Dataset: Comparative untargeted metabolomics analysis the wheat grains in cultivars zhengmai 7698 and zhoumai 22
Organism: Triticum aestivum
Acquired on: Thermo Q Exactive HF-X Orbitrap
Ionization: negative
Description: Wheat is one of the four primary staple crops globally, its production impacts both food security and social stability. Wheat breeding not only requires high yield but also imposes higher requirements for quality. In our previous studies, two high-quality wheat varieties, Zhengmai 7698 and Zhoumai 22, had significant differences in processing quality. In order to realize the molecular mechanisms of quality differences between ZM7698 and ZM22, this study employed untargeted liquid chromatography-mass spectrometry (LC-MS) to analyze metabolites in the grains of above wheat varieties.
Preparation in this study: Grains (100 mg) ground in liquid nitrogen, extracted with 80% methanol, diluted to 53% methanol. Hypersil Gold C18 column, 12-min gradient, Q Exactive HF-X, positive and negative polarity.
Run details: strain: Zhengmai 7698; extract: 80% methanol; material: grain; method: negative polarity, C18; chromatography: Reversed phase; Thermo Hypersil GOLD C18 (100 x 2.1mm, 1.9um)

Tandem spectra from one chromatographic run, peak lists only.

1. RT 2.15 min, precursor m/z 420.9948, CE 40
(78.9582; 232)
(111.0081; 268)
(142.9653; 587)
(160.9772; 162)
(184.9781; 173)
(191.0207; 345)
(212.9733; 196)
(217.1423; 999)
(230.9842; 350)
(284.1919; 128)
(298.9756; 129)
(300.9781; 271)
(301.0127; 161)
(316.9869; 197)
(325.8228; 139)
(387.2491; 160)
(420.9926; 154)

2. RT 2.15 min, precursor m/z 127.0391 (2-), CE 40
(51.7022; 102)
(52.8153; 76)
(67.9693; 95)
(119.8665; 93)
(130.8139; 108)
(215.6762; 999)

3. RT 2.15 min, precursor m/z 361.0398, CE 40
(88.9120; 129)
(90.0619; 137)
(91.0730; 150)
(111.0085; 244)
(164.8858; 174)
(186.8896; 157)
(191.0210; 434)
(200.2457; 138)
(300.9783; 999)
(317.1334; 145)

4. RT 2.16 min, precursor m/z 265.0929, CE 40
(59.0131; 229)
(71.0132; 218)
(85.0289; 213)
(89.0242; 429)
(101.0242; 222)
(103.0397; 200)
(113.0243; 145)
(119.0349; 202)
(139.0026; 120)
(150.9505; 122)
(152.8951; 334)
(178.9445; 190)
(265.0930; 999)

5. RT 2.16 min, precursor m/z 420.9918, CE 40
(111.0089; 606)
(130.1625; 201)
(130.8803; 271)
(142.9671; 999)
(184.9774; 371)
(191.0217; 910)
(215.8356; 231)
(230.9833; 541)
(272.9967; 430)
(300.9767; 864)
(316.9870; 425)
(408.7626; 262)

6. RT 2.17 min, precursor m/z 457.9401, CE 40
(212.9864; 293)
(217.1731; 362)
(217.1982; 999)
(300.9802; 309)
(323.9596; 344)
(367.9498; 227)
(397.2047; 166)

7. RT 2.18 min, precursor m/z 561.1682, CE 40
(76.9279; 265)
(79.0997; 311)
(85.0288; 330)
(300.9852; 999)
(449.6526; 342)
(539.5809; 338)
(561.1766; 891)

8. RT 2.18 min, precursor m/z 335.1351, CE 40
(55.0582; 125)
(59.0129; 194)
(71.0130; 112)
(85.0293; 152)
(161.9409; 116)
(174.9495; 130)
(262.9430; 121)
(300.9757; 248)
(301.0101; 175)
(335.1347; 999)

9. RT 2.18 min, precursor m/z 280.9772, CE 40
(86.9690; 177)
(87.0076; 999)
(87.9201; 28)
(97.0267; 35)
(108.9906; 47)
(119.0245; 27)
(122.8941; 53)
(126.9893; 203)
(127.0018; 492)
(132.9150; 31)
(148.9822; 157)
(151.0000; 187)
(152.9814; 32)
(154.9976; 24)
(169.0116; 124)
(170.9929; 29)
(176.9044; 256)
(176.9775; 530)
(190.9927; 128)
(192.9745; 49)
(194.9906; 232)
(213.0014; 556)
(218.9915; 67)
(220.9687; 54)
(234.9835; 237)
(238.9803; 57)

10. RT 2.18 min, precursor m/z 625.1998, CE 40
(57.9215; 86)
(160.8362; 91)
(181.0809; 84)
(215.1510; 999)
(215.1758; 149)
(300.9843; 267)

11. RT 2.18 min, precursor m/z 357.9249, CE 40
(87.0640; 226)
(128.0349; 315)
(161.9631; 340)
(215.1202; 526)
(215.1565; 999)
(215.2013; 327)
(283.1789; 265)
(300.9733; 353)

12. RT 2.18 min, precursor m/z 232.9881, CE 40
(96.9597; 44)
(96.9689; 79)
(109.8775; 31)
(145.0080; 686)
(161.0049; 91)
(164.9286; 45)
(188.9449; 55)
(188.9981; 614)
(214.9159; 71)
(215.8927; 273)
(232.9884; 999)
